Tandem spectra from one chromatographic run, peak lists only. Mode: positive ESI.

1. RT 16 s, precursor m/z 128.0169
84.037 3
84.074 19
84.954 11
85.956 6
110.007 16
111.011 11
111.048 4
114.024 9
118.029 10
128.018 100

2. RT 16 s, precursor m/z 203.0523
130.030 13
144.101 55
154.048 15
161.026 24
162.028 12
165.038 14
192.050 29
193.055 16
201.057 19
203.049 100

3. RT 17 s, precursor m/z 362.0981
85.023 37
127.036 53
145.047 43
163.057 67
185.039 19
203.052 67
272.063 23
279.043 18
281.072 100
362.095 37

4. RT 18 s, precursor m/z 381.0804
116.068 16
145.046 9
176.067 12
206.044 9
212.986 7
220.056 9
279.023 8
306.048 11
367.402 8
381.083 100

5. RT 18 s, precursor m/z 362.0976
85.025 28
97.025 16
127.038 26
145.047 48
163.060 100
185.043 13
191.047 19
200.048 22
203.053 14
281.072 26

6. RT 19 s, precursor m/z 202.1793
85.060 7
90.945 12
102.087 35
129.016 6
130.946 6
140.023 7
157.004 13
172.041 6
179.025 6
202.178 100

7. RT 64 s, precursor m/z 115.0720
79.053 4
85.018 7
90.943 15
97.062 30
115.072 100

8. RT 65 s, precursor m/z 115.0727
79.049 5
90.949 5
97.060 29
100.021 5
108.956 4
112.043 9
115.071 100

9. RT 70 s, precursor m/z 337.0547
84.076 17
186.969 8
215.013 11
221.143 13
221.223 9
260.230 7
263.010 9
268.962 7
337.058 100

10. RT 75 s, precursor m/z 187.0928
98.980 5
123.036 7
128.947 4
134.958 4
141.959 5
146.964 6
159.969 22
160.079 7
163.938 5
187.093 100

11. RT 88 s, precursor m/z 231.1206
115.077 10
118.945 7
124.088 8
155.986 8
183.974 6
185.072 9
231.120 100

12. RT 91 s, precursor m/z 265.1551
117.036 20
145.027 27
147.078 10
149.052 24
177.052 100
178.056 13
194.045 7
248.131 15

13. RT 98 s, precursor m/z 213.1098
146.057 6
147.028 5
167.113 4
173.121 3
177.042 3
196.126 6
213.111 100

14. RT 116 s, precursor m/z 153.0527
93.027 8
93.060 15
95.043 11
125.056 31
131.971 5
151.092 11
153.054 100

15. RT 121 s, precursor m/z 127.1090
98.975 6
109.097 60
110.101 7
127.108 100

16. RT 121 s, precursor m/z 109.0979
86.001 7
86.999 24
95.006 4
109.097 100

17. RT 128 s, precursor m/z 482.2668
213.032 11
262.927 14
272.161 14
306.208 12
373.048 15
395.076 13
406.989 13
413.475 13
438.147 12
482.267 100

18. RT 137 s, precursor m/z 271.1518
118.086 8
173.036 7
191.010 6
207.056 7
229.073 11
249.011 7
251.086 9
252.093 13
253.222 9
271.151 100

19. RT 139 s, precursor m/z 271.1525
131.003 3
133.063 2
145.047 2
163.145 2
176.991 2
186.002 2
246.102 2
251.072 2
269.138 2
271.153 100

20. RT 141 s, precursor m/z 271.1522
84.959 6
165.977 6
174.998 4
177.110 4
207.089 4
211.093 8
263.031 6
265.095 10
268.909 5
271.153 100

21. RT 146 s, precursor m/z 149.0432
75.021 26
105.066 34
122.016 30
133.014 40
149.041 100

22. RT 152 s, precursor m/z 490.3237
103.073 17
104.076 19
127.985 12
133.082 32
147.103 19
221.138 12
375.114 12
430.314 15
473.298 56
490.327 100

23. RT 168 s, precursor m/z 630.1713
147.062 8
153.016 14
303.087 100
304.091 29
331.102 18
431.131 15
449.145 28
465.137 19
476.112 16
630.172 10

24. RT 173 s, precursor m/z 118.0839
96.511 17
118.084 100

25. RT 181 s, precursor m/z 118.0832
76.936 12
92.943 10
118.084 100

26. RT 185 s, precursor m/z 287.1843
90.973 5
137.110 5
169.016 5
187.147 5
195.139 5
212.976 6
227.096 5
262.773 10
269.147 5
287.183 100

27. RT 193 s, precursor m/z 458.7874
89.055 34
95.049 13
133.082 100
166.083 30
175.095 14
177.109 33
211.165 17
254.147 13
409.975 14
458.786 14

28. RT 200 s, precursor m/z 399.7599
102.065 17
103.071 49
133.085 100
173.094 18
177.117 22
199.125 25
231.116 20
262.931 23
319.683 17
398.220 17

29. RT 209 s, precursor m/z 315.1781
149.058 22
160.844 9
186.980 10
202.987 8
220.906 10
227.050 8
228.148 8
264.932 11
278.093 10
315.180 100

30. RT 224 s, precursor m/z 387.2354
221.063 5
233.171 4
242.963 3
277.157 4
299.912 4
328.035 4
343.950 5
368.281 3
385.279 5
387.236 100

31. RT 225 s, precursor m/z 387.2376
135.084 5
170.022 6
182.994 4
255.164 3
297.003 3
313.212 5
341.172 5
345.048 4
352.071 3
387.236 100

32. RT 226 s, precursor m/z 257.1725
91.038 5
151.012 6
168.999 6
202.998 8
217.072 7
221.159 11
228.923 7
250.943 6
255.154 6
257.173 100

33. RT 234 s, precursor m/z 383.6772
246.040 6
271.147 21
287.052 6
295.195 8
312.139 7
361.204 6
369.676 7
374.671 45
375.178 9
383.676 100

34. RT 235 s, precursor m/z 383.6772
181.163 6
201.099 7
212.100 6
278.124 6
304.910 6
361.161 6
368.671 12
369.681 9
374.677 12
383.677 100

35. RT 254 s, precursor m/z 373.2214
147.046 10
158.955 8
165.005 6
285.951 7
287.947 13
293.130 7
313.203 14
323.098 7
328.955 7
373.224 100

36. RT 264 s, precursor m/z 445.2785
292.983 4
293.997 4
315.169 5
380.949 4
390.398 5
393.025 5
397.216 4
409.035 4
426.325 4
445.278 100

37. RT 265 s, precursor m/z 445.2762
158.937 11
279.948 7
308.875 10
336.969 10
369.922 7
382.459 12
400.948 7
413.046 12
443.091 7
445.275 100

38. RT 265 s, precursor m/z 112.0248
84.010 26
87.999 19
88.999 25
90.012 15
93.015 57
98.004 17
99.018 30
103.025 11
106.010 15
112.025 100

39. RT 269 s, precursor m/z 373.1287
165.057 6
177.053 4
209.011 4
241.062 4
327.053 7
329.089 4
343.088 42
344.093 10
358.100 3
373.132 100

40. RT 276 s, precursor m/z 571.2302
82.031 12
109.024 16
159.113 24
323.177 30
323.215 13
451.489 14
491.139 12
526.506 31
569.274 13
571.233 100

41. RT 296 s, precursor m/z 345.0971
89.053 8
312.061 13
313.076 29
314.087 8
327.197 10
328.094 20
330.073 21
331.091 10
343.118 87
345.101 100

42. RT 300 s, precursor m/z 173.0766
148.974 12
150.010 20
150.955 7
155.068 12
158.044 16
167.901 10
167.965 7
173.076 100

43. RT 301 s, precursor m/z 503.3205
176.139 14
279.910 7
283.950 7
288.930 10
378.989 9
399.104 7
411.864 7
459.039 9
485.070 10
503.320 100

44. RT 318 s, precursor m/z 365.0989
226.862 12
231.014 15
250.986 18
280.000 13
313.890 16
325.105 9
344.958 8
350.077 12
353.052 11
365.103 100

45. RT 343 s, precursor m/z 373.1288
135.041 3
177.104 4
201.055 5
297.072 5
310.874 5
328.057 4
343.084 52
344.086 14
358.123 4
373.131 100

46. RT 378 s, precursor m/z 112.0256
84.012 12
93.017 25
95.082 12
97.007 12
99.017 9
99.941 10
102.020 16
106.011 28
112.024 100

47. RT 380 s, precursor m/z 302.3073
135.074 7
178.040 8
185.966 10
187.003 11
256.876 7
260.962 7
263.150 7
283.181 9
285.304 7
302.309 100

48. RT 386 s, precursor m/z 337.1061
169.008 4
228.018 8
234.926 7
251.954 5
263.004 5
296.946 8
297.154 6
310.861 7
333.965 5
337.107 100

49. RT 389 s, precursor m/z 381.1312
89.056 8
181.138 8
245.018 15
293.198 9
320.989 12
321.164 11
331.137 12
379.068 8
379.174 11
381.133 100

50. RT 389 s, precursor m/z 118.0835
107.015 11
118.082 100

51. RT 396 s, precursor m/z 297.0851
156.983 65
177.909 47
194.132 76
225.051 53
228.020 71
241.040 53
258.925 53
266.998 100
271.276 32
283.018 44

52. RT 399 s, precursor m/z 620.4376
87.040 12
89.058 19
173.138 13
201.017 12
277.215 13
424.975 13
519.610 13
603.443 18
604.406 17
620.443 100

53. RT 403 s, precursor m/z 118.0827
76.926 5
118.083 100

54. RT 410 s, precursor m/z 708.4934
193.124 12
237.130 12
303.232 20
321.244 19
421.222 12
501.960 11
529.657 13
619.047 11
691.461 27
708.498 100

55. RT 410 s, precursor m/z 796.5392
87.038 26
89.056 22
133.086 13
176.945 18
177.112 20
297.183 13
497.806 11
664.729 14
779.530 15
796.541 100

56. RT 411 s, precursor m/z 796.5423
89.053 22
121.060 8
133.083 35
177.110 9
233.193 10
355.232 11
397.241 10
634.969 9
779.512 30
796.541 100

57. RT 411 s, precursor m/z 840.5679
87.040 11
89.055 28
133.082 21
175.111 12
177.108 16
333.159 13
462.074 12
823.546 14
824.539 16
840.564 100

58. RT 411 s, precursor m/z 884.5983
89.055 13
131.057 16
133.081 35
161.092 13
292.244 19
355.235 15
429.025 16
563.772 14
574.362 15
884.597 100

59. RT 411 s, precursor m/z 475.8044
89.055 68
133.082 100
177.104 48
188.104 27
210.115 83
254.141 37
327.205 48
370.746 31
407.197 36
415.269 28

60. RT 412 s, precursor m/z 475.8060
89.053 85
133.078 67
147.079 100
177.115 89
221.139 62
232.125 62
254.149 62
259.207 68
261.124 57
348.233 95

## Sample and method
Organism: Citrus sinensis
Mass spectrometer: maXis 4G
Study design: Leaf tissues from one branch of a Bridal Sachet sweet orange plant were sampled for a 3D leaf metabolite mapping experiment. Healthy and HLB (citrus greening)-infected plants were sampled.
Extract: ethanol (100%)
Material: leaf
Data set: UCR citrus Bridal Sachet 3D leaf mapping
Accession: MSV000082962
